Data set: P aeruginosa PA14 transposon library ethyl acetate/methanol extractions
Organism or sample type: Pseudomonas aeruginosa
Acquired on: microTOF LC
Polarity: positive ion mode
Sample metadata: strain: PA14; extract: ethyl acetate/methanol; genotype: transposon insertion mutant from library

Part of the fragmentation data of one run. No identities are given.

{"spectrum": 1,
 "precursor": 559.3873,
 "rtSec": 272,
 "ions": [[159.065,4],[162.053,9],[270.186,68],[271.189,23],[272.201,97],[273.202,35],[274.171,4],[286.180,64],[287.184,14],[288.196,100],[289.203,16],[290.201,6],[366.757,4],[415.246,4]]}

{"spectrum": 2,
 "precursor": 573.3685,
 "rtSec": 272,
 "ions": [[159.072,8],[160.079,2],[184.071,3],[188.100,3],[284.196,6],[286.181,100],[287.189,17],[288.050,2],[288.196,78],[289.199,14],[298.223,2],[301.196,4],[315.217,2],[507.419,2]]}

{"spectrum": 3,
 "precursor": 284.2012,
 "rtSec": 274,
 "ions": [[158.058,22],[159.067,72],[160.074,16],[162.055,30],[172.074,28],[174.056,21],[175.061,20],[183.068,33],[184.075,79],[185.081,34],[186.061,25],[198.091,100],[212.106,23],[284.201,63]]}

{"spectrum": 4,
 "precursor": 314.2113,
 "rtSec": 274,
 "ions": [[158.061,29],[159.067,39],[172.075,30],[175.061,28],[176.068,11],[183.069,15],[184.073,34],[185.079,14],[186.086,16],[188.074,12],[200.095,11],[202.080,12],[210.095,10],[314.212,100]]}

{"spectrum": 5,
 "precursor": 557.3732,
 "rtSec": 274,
 "ions": [[159.070,4],[174.049,4],[185.084,4],[270.185,100],[271.187,19],[272.200,59],[273.198,5],[284.204,16],[285.207,6],[286.182,59],[287.183,9],[288.195,44],[289.201,6],[409.189,4]]}

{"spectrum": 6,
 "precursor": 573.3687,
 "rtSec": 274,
 "ions": [[160.074,9],[198.085,7],[273.203,5],[284.203,9],[285.211,9],[286.179,100],[287.187,15],[288.065,5],[288.194,69],[289.200,9],[299.213,5],[305.247,5],[321.117,5],[341.664,5]]}

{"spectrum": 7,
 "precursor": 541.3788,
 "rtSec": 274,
 "ions": [[159.066,2],[185.083,2],[270.186,100],[271.188,26],[272.201,54],[273.204,9],[274.215,1],[284.201,1]]}

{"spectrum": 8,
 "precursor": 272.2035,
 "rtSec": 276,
 "ions": [[130.066,1],[158.058,1],[159.069,32],[160.072,5],[168.081,3],[169.083,1],[172.076,22],[173.081,4],[184.076,28],[185.082,16],[186.088,6],[198.090,1],[270.186,35],[272.203,100]]}

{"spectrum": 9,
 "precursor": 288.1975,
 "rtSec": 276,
 "ions": [[158.058,5],[159.068,22],[160.072,4],[162.054,8],[172.076,10],[175.062,12],[183.067,4],[184.075,13],[185.079,5],[186.082,8],[188.072,4],[198.091,14],[286.181,27],[288.196,100]]}

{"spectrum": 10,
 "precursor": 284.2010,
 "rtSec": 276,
 "ions": [[146.061,23],[158.061,23],[159.067,67],[160.072,24],[162.052,27],[172.075,32],[175.062,22],[183.067,35],[184.075,75],[186.057,50],[198.091,100],[212.106,28],[226.122,25],[284.200,23]]}

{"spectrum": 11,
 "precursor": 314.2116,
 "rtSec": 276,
 "ions": [[158.054,16],[159.065,58],[160.074,10],[162.053,9],[172.075,15],[173.082,9],[175.059,15],[183.066,11],[184.074,22],[189.071,9],[202.081,12],[296.206,12],[312.200,14],[314.210,100]]}

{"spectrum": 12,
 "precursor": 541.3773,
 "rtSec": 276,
 "ions": [[185.082,2],[270.185,40],[271.187,13],[272.201,100],[273.202,14]]}

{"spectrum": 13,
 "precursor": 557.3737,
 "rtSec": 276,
 "ions": [[172.075,4],[198.089,5],[270.184,39],[271.188,9],[272.200,100],[273.205,15],[284.200,6],[286.179,56],[287.179,12],[288.194,45],[289.200,7],[382.298,3],[417.495,2],[434.917,3]]}

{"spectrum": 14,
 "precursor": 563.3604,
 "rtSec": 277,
 "ions": [[159.072,11],[267.149,7],[272.199,100],[273.206,45],[274.210,17],[276.152,7],[286.177,10],[288.200,48],[289.211,13],[294.186,22],[296.218,8],[300.875,7],[303.112,7],[357.140,11]]}

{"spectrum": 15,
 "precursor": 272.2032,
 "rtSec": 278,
 "ions": [[145.050,1],[158.061,1],[159.068,29],[160.071,4],[168.079,1],[172.076,16],[173.080,4],[174.081,1],[175.061,1],[184.075,9],[185.083,6],[186.088,4],[270.185,9],[272.202,100]]}

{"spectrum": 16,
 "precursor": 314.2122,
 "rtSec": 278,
 "ions": [[158.061,25],[159.069,58],[160.072,20],[172.074,39],[174.058,13],[175.062,27],[176.071,13],[184.076,35],[185.081,20],[186.088,11],[188.073,12],[196.071,15],[312.203,11],[314.209,100]]}

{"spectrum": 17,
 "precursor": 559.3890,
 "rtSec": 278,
 "ions": [[270.183,25],[271.188,5],[272.201,100],[273.201,19],[274.182,6],[286.192,6],[287.178,5],[288.194,47],[289.199,21],[290.206,5],[296.200,4],[298.219,15],[300.204,4],[365.195,3]]}

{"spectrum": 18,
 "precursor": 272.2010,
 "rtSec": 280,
 "ions": [[146.064,2],[159.069,21],[160.070,5],[168.082,4],[172.074,13],[173.080,5],[174.060,2],[175.062,6],[184.075,17],[185.080,8],[186.086,4],[187.059,2],[270.185,20],[272.202,100]]}

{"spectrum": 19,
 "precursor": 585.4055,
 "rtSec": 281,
 "ions": [[159.060,2],[174.082,2],[219.180,3],[288.195,43],[288.695,2],[289.200,8],[296.202,13],[297.195,3],[298.216,100],[299.214,12],[300.197,13],[301.196,3],[310.178,2],[475.488,3]]}

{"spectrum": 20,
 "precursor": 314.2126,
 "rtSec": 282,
 "ions": [[158.058,12],[159.069,46],[160.070,17],[162.054,17],[172.074,34],[173.080,8],[174.056,8],[175.062,11],[184.075,14],[186.090,12],[188.071,12],[198.091,9],[296.202,9],[314.212,100]]}

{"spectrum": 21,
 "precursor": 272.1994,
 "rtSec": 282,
 "ions": [[147.067,8],[159.069,18],[160.071,5],[168.085,5],[172.076,18],[175.063,18],[176.065,9],[184.075,34],[185.084,14],[186.060,21],[188.070,5],[198.088,6],[270.186,41],[272.200,100]]}

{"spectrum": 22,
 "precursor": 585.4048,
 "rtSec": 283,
 "ions": [[162.053,3],[226.939,3],[270.180,5],[277.001,3],[287.207,3],[288.196,34],[289.193,7],[296.201,8],[298.219,100],[299.216,26],[300.211,3],[314.210,4],[457.469,3],[583.365,3]]}

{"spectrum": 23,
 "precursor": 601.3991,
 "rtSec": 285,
 "ions": [[172.070,9],[184.078,5],[236.143,4],[286.184,5],[288.197,52],[289.194,13],[312.195,7],[313.205,5],[314.213,100],[315.213,23],[333.933,4],[347.177,4],[361.248,4],[422.041,4]]}

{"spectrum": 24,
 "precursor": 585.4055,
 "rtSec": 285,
 "ions": [[177.005,5],[228.131,5],[259.157,5],[270.194,6],[272.206,7],[284.176,5],[286.194,6],[288.199,53],[289.207,7],[296.199,17],[298.213,100],[299.217,22],[314.214,9],[412.924,7]]}

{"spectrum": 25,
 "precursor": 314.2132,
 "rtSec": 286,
 "ions": [[158.062,12],[159.067,48],[160.073,7],[162.055,9],[172.076,36],[173.080,7],[175.062,9],[184.075,18],[188.069,6],[198.092,8],[202.087,6],[212.106,7],[296.198,6],[314.212,100]]}

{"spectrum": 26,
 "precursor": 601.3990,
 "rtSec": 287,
 "ions": [[159.068,6],[172.070,6],[184.075,7],[212.104,4],[216.094,7],[216.968,4],[286.186,6],[288.192,24],[289.198,7],[296.211,6],[312.195,15],[312.314,4],[314.212,100],[315.214,25]]}

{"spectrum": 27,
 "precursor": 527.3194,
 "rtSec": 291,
 "ions": [[155.142,9],[169.056,17],[171.143,10],[204.141,9],[211.129,51],[260.153,11],[263.112,9],[306.139,9],[331.990,9],[357.188,100],[358.198,23],[381.260,62],[382.264,18],[527.326,54]]}

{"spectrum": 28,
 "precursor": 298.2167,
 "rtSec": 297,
 "ions": [[146.061,2],[159.068,30],[160.073,3],[168.084,3],[172.075,17],[173.084,8],[183.068,4],[184.075,15],[185.084,18],[186.089,6],[198.090,3],[210.091,2],[296.198,5],[298.216,100]]}

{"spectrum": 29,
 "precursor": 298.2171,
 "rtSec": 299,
 "ions": [[158.053,2],[159.068,20],[160.070,7],[168.084,4],[172.075,16],[173.081,2],[184.075,21],[185.085,14],[186.088,5],[196.075,2],[198.091,4],[199.098,2],[296.199,5],[298.218,100]]}

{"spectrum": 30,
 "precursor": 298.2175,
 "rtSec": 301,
 "ions": [[159.068,26],[160.076,3],[168.082,3],[172.075,12],[173.078,3],[183.070,2],[184.076,23],[185.083,25],[186.088,7],[198.091,3],[210.094,3],[212.108,2],[296.201,6],[298.218,100]]}

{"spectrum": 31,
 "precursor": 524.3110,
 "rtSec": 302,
 "ions": [[153.132,10],[166.094,13],[169.047,28],[187.055,10],[203.096,9],[210.086,10],[211.132,79],[212.142,17],[287.124,15],[335.133,14],[357.185,96],[381.257,100],[382.261,12],[435.263,10]]}

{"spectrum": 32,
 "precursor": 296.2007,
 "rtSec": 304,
 "ions": [[158.062,6],[159.069,57],[168.083,8],[172.075,34],[173.079,14],[183.069,10],[184.076,100],[185.083,75],[186.092,15],[196.075,10],[198.097,7],[210.087,15],[211.098,7],[296.204,25]]}

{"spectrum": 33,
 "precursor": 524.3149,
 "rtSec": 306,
 "ions": [[111.043,12],[144.091,12],[153.125,22],[171.160,11],[183.094,18],[187.057,14],[188.109,10],[211.130,100],[212.133,13],[245.031,13],[355.168,10],[357.187,66],[363.262,14],[381.259,97]]}

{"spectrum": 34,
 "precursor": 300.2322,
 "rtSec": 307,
 "ions": [[159.068,17],[160.070,3],[168.077,2],[169.089,1],[172.074,13],[173.081,4],[174.062,1],[184.074,16],[185.081,16],[186.092,5],[198.092,2],[199.100,1],[298.216,53],[300.232,100]]}

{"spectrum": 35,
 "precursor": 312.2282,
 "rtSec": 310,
 "ions": [[146.058,18],[159.069,31],[160.071,27],[162.054,33],[172.074,18],[174.051,28],[175.061,100],[184.072,54],[186.057,44],[188.075,38],[198.089,56],[200.106,21],[310.218,19],[312.227,45]]}

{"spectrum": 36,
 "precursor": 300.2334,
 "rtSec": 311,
 "ions": [[146.056,1],[158.059,1],[159.068,20],[160.073,4],[168.079,4],[172.075,15],[173.081,4],[184.075,20],[185.081,12],[186.088,8],[198.090,2],[214.124,1],[298.217,47],[300.232,100]]}

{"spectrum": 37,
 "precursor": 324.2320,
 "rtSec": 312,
 "ions": [[146.023,6],[159.066,31],[160.075,15],[172.075,58],[173.081,19],[183.065,14],[184.076,25],[185.080,11],[186.090,12],[198.091,47],[199.092,13],[225.118,10],[256.173,7],[324.232,100]]}

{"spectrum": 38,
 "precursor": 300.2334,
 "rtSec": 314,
 "ions": [[146.061,1],[159.068,18],[160.071,3],[168.083,1],[172.075,10],[173.080,2],[174.088,1],[184.075,6],[185.081,4],[186.090,4],[200.103,1],[214.120,1],[298.216,17],[300.233,100]]}

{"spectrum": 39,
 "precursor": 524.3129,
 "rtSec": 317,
 "ions": [[153.126,13],[155.102,4],[169.046,11],[171.135,11],[187.054,6],[211.131,100],[222.040,4],[245.108,7],[305.131,5],[313.131,4],[357.186,74],[358.194,6],[381.260,70],[382.261,7]]}

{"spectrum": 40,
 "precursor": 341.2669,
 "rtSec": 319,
 "ions": [[158.054,18],[159.068,100],[160.075,17],[162.056,28],[172.075,31],[173.080,16],[184.073,42],[186.087,26],[189.074,18],[198.093,49],[214.116,19],[244.132,21],[324.229,33],[325.231,18]]}

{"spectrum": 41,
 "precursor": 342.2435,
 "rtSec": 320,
 "ions": [[158.059,10],[159.068,32],[160.074,9],[162.057,8],[172.078,27],[174.064,6],[175.057,10],[184.073,11],[185.083,12],[188.068,10],[196.073,8],[200.104,14],[340.229,21],[342.242,100]]}

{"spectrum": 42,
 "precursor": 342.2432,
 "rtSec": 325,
 "ions": [[159.068,25],[160.075,6],[172.075,12],[175.058,11],[184.072,8],[186.062,5],[198.092,10],[210.090,6],[212.102,6],[238.123,8],[245.130,4],[324.235,10],[340.226,22],[342.240,100]]}

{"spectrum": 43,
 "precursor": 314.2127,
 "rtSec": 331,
 "ions": [[146.063,8],[147.064,21],[159.067,20],[160.079,10],[172.078,12],[174.061,11],[175.063,56],[176.071,10],[184.083,7],[186.061,15],[188.073,26],[202.082,12],[312.216,16],[314.216,100]]}

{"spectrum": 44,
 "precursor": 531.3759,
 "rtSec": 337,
 "ions": [[83.049,12],[135.119,36],[137.139,31],[153.126,100],[154.127,19],[161.134,23],[163.149,44],[171.134,46],[179.148,19],[181.157,31],[199.170,38],[260.164,15],[425.755,13],[511.334,33]]}

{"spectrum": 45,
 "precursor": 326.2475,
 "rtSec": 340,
 "ions": [[82.065,7],[125.132,9],[147.026,6],[159.068,7],[160.078,10],[172.063,8],[173.046,9],[183.073,8],[184.076,45],[185.087,13],[190.034,16],[203.096,7],[245.110,7],[326.250,100]]}

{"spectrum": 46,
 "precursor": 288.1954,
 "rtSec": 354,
 "ions": [[146.056,9],[147.059,5],[158.058,4],[160.079,4],[175.059,43],[176.068,8],[186.056,25],[187.058,5],[188.068,14],[189.079,7],[202.094,5],[214.085,4],[286.179,46],[288.196,100]]}

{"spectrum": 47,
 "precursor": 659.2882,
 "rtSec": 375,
 "ions": [[257.998,6],[291.224,5],[361.138,6],[391.162,12],[391.424,6],[443.318,4],[498.796,5],[529.872,7],[582.236,3],[646.244,7],[659.288,100]]}

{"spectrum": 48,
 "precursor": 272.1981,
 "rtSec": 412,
 "ions": [[158.053,15],[160.070,10],[162.052,12],[172.075,24],[175.067,12],[176.072,12],[184.076,47],[185.081,18],[186.092,17],[188.070,13],[189.075,10],[201.074,13],[270.186,87],[272.200,100]]}

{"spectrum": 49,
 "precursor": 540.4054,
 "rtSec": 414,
 "ions": [[123.114,7],[212.103,10],[225.145,8],[226.122,7],[258.148,18],[260.164,100],[261.162,15],[283.293,8],[286.172,19],[287.190,11],[288.199,11],[290.188,7],[300.155,7],[537.302,8]]}

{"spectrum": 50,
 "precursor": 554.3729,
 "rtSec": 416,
 "ions": [[81.069,14],[213.117,12],[214.954,12],[227.082,10],[275.179,18],[286.177,11],[293.174,11],[300.212,10],[314.210,12],[340.326,20],[501.279,17],[551.616,20],[552.597,12],[554.369,100]]}

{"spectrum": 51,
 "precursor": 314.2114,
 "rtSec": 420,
 "ions": [[133.046,8],[174.047,10],[175.064,17],[176.069,13],[177.064,9],[179.968,9],[180.079,9],[183.059,10],[188.072,21],[189.081,10],[311.156,8],[312.202,15],[312.362,24],[314.207,100]]}

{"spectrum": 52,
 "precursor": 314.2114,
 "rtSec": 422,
 "ions": [[116.055,10],[147.065,10],[174.057,14],[175.065,33],[184.070,15],[188.062,13],[202.080,10],[230.119,15],[240.114,10],[244.123,12],[258.153,11],[312.187,17],[312.360,13],[314.212,100]]}

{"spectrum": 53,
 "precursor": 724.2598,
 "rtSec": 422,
 "ions": [[333.033,4],[359.046,6],[381.069,5],[399.082,5],[415.111,4],[417.105,6],[549.223,5],[627.177,5],[667.202,13],[669.198,10],[683.232,100],[684.232,25],[685.227,38],[686.230,16]]}

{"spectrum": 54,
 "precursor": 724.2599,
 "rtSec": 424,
 "ions": [[83.049,3],[279.111,4],[359.050,7],[415.114,7],[433.115,7],[437.090,4],[627.167,7],[667.204,16],[668.197,5],[669.197,11],[683.232,100],[684.236,27],[685.229,38],[686.240,10]]}

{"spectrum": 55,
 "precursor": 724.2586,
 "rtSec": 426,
 "ions": [[241.193,5],[359.049,4],[399.074,7],[415.106,9],[417.114,3],[549.230,4],[627.164,3],[667.199,18],[668.204,4],[669.203,9],[683.233,100],[684.233,26],[685.230,33],[686.232,10]]}

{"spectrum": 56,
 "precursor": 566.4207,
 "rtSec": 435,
 "ions": [[159.072,6],[171.067,3],[198.085,3],[210.094,3],[284.175,4],[286.004,4],[286.178,100],[287.185,14],[288.191,21],[312.291,6],[314.203,5],[368.355,5],[402.651,5],[522.386,5]]}

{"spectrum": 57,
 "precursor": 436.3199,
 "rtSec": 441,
 "ions": [[137.143,6],[380.271,10],[381.262,17],[406.281,9],[420.289,5],[421.319,5],[436.319,100]]}

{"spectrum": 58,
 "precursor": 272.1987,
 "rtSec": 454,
 "ions": [[159.066,36],[172.074,28],[173.082,12],[175.052,19],[184.073,24],[185.082,12],[186.058,11],[188.064,10],[198.093,11],[199.063,7],[228.139,6],[270.184,41],[270.303,7],[272.197,100]]}

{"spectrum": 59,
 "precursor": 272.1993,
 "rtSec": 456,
 "ions": [[159.071,33],[162.062,8],[168.076,8],[172.076,10],[175.065,11],[176.073,9],[184.072,46],[185.079,15],[191.054,8],[198.091,8],[214.093,13],[232.951,8],[270.187,51],[272.202,100]]}

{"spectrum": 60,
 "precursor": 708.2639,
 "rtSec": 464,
 "ions": [[299.023,6],[301.026,4],[317.036,5],[333.062,7],[383.082,11],[433.116,6],[651.205,9],[652.204,7],[653.203,7],[667.237,100],[668.239,28],[669.230,41],[670.237,12],[685.243,9]]}

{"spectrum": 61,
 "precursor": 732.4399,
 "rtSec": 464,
 "ions": [[146.061,7],[191.144,8],[258.144,11],[259.144,14],[288.190,6],[338.107,5],[426.174,10],[470.205,10],[508.257,8],[526.268,37],[527.267,17],[574.266,10],[676.372,14],[732.435,100]]}

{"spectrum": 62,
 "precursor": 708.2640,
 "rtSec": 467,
 "ions": [[260.156,18],[333.026,19],[353.151,13],[383.075,11],[411.024,12],[515.692,13],[535.212,12],[651.209,31],[652.227,16],[667.239,100],[668.233,41],[669.237,54],[670.239,27],[689.947,14]]}

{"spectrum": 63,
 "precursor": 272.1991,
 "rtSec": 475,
 "ions": [[159.069,30],[160.071,6],[168.102,7],[172.073,25],[173.081,6],[184.073,29],[185.083,13],[196.072,8],[198.085,8],[199.091,7],[228.102,8],[230.147,10],[270.184,44],[272.201,100]]}

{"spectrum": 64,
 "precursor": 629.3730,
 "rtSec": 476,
 "ions": [[158.968,11],[288.186,8],[553.339,8],[627.589,6],[629.367,100]]}

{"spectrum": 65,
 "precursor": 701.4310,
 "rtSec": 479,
 "ions": [[158.969,6],[226.955,6],[317.134,5],[362.949,8],[369.046,7],[399.184,6],[469.368,5],[697.526,9],[701.429,100]]}

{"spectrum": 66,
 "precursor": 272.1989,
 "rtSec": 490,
 "ions": [[159.068,20],[161.079,7],[172.073,21],[173.079,8],[174.056,8],[175.056,18],[184.072,24],[185.082,20],[187.081,7],[190.075,10],[198.084,8],[202.078,8],[270.180,39],[272.196,100]]}

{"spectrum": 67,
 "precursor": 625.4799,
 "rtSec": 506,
 "ions": [[90.979,6],[158.961,12],[175.061,5],[180.954,5],[216.917,6],[226.950,10],[227.950,4],[288.200,5],[325.337,4],[446.415,5],[513.347,5],[576.385,4],[585.464,10],[625.480,100]]}
